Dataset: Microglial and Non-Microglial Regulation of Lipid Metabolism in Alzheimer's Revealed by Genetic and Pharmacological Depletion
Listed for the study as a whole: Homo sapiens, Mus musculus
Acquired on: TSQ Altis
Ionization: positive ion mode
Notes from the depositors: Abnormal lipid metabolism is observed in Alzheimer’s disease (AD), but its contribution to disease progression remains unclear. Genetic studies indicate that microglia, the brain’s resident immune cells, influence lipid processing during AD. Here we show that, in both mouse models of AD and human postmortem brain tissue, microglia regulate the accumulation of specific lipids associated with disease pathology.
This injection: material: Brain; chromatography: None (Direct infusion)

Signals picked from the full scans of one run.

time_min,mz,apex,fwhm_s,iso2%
5.15,827.5,1.1e6,3,-
5.15,826.5,5.4e5,310,-
5.15,657.2,4.8e5,6,-
5.20,961.4,3.8e5,6,-
5.22,641.7,3.9e5,8,-
5.23,910.4,5.3e5,11,-
5.24,883.5,5.2e5,4,-
5.27,857.6,7.1e5,3,-
5.27,748.4,4.6e5,10,-
5.27,677.5,4.1e5,5,-
5.30,916.4,5.5e5,10,-
5.31,782.5,4.2e6,3,-
5.31,961.6,5.5e5,9,-
5.34,696.4,1.7e6,3,-
5.36,786.5,1.9e6,3,-
5.39,853.5,7.4e5,14,-
5.39,627.3,5.0e5,6,-
5.40,887.5,4.5e5,6,-
5.40,637.0,4.0e5,10,-
5.42,875.5,4.3e5,10,-
5.44,778.7,4.0e5,16,-
5.44,874.8,3.8e5,6,-
5.44,605.5,3.8e5,9,-
5.46,698.4,3.8e5,27,-
5.47,749.6,4.6e5,5,-
5.48,746.5,5.0e5,324,-
5.52,672.4,3.9e5,8,-
5.54,731.4,7.2e5,11,-
5.54,877.5,5.6e5,14,-
5.58,777.5,8.0e5,25,-
5.60,703.8,3.8e5,5,-
5.62,602.4,4.9e5,7,-
5.62,603.3,4.8e5,6,-
5.62,704.5,4.8e5,22,-
5.62,688.7,4.0e5,29,-
5.62,996.6,3.9e5,25,-
5.62,705.6,3.9e5,26,-
5.67,613.5,3.9e5,21,-
5.71,882.5,4.7e5,55,-
5.74,938.5,5.1e5,18,-
5.75,876.4,7.9e5,3,-
5.76,718.4,5.2e5,4,-
5.76,846.7,4.6e5,7,-
5.78,617.6,6.6e5,3,-
5.78,710.4,4.1e5,67,-
5.79,658.5,4.7e5,10,-
5.79,659.5,4.4e5,10,-
5.80,730.5,6.9e5,14,-
5.83,653.3,5.2e5,4,-
5.83,747.1,4.1e5,6,-
5.85,703.0,4.3e5,7,-
5.86,779.5,1.9e6,3,-
5.93,621.3,4.0e5,49,-
5.94,614.4,4.4e5,9,-
5.97,640.8,5.4e5,6,-
5.97,755.0,4.6e5,9,-
5.97,642.2,4.6e5,4,-
5.97,641.5,4.3e5,16,-
5.98,664.5,4.9e5,4,-
5.98,665.5,4.0e5,3,-
5.99,650.4,3.8e5,29,-
6.01,669.4,5.4e5,52,-
6.01,708.4,3.9e5,330,-
6.02,828.4,7.5e5,13,-
6.06,675.2,4.7e5,41,-
6.07,610.3,4.9e5,4,-
6.07,968.6,3.9e5,8,-
6.13,628.4,4.9e5,11,-
6.13,950.5,4.3e5,14,-
6.14,869.5,7.3e5,3,-
6.14,779.2,3.9e5,6,-
6.14,980.5,3.9e5,13,-
6.15,827.6,7.4e5,10,-
6.15,701.8,4.4e5,6,-
6.21,631.4,9.6e5,5,-
6.23,837.5,8.8e5,3,-
6.25,845.5,8.0e5,3,-
6.25,826.2,4.2e5,13,-
6.26,914.6,7.6e5,3,-
6.29,732.5,7.0e5,5,-
6.29,731.9,4.2e5,6,-
6.29,606.5,4.0e5,2,-
6.31,658.5,5.9e5,4,-
6.31,710.4,3.9e5,20,-
6.33,862.5,8.4e5,4,-
6.33,702.4,4.0e5,34,-
6.35,720.4,4.7e5,14,-
6.35,948.7,4.5e5,29,-
6.37,736.6,4.7e5,4,-
6.37,894.8,4.0e5,6,-
6.39,601.3,8.7e5,3,-
6.39,951.5,4.7e5,16,-
6.41,691.5,4.4e5,35,-
6.42,844.3,8.7e5,6,-
6.43,746.3,4.9e5,18,-
6.45,660.4,4.8e5,4,-
6.47,843.5,7.0e5,5,-
6.47,805.2,4.2e5,10,-
6.50,909.4,5.0e5,6,-
6.50,606.2,4.9e5,39,-
6.54,782.5,5.4e6,3,-
6.54,781.6,1.7e6,3,-
6.55,746.5,1.1e6,6,-
6.55,683.8,4.6e5,7,-
6.55,975.4,3.9e5,8,-
6.58,603.3,7.8e5,5,-
6.61,962.5,4.4e5,7,-
6.62,891.6,5.8e5,9,-
6.62,892.5,5.3e5,47,-
6.69,620.4,3.8e5,12,-
6.70,908.5,5.7e5,7,-
6.73,602.2,4.2e5,3,-
6.78,826.4,1.0e6,3,-
6.79,744.5,6.6e5,14,-
6.79,745.5,5.8e5,6,-
6.83,725.5,4.1e5,6,-
6.85,869.1,3.8e5,10,-
6.86,686.9,3.8e5,7,-
6.87,696.4,1.9e6,3,-
6.90,655.5,6.1e5,4,-
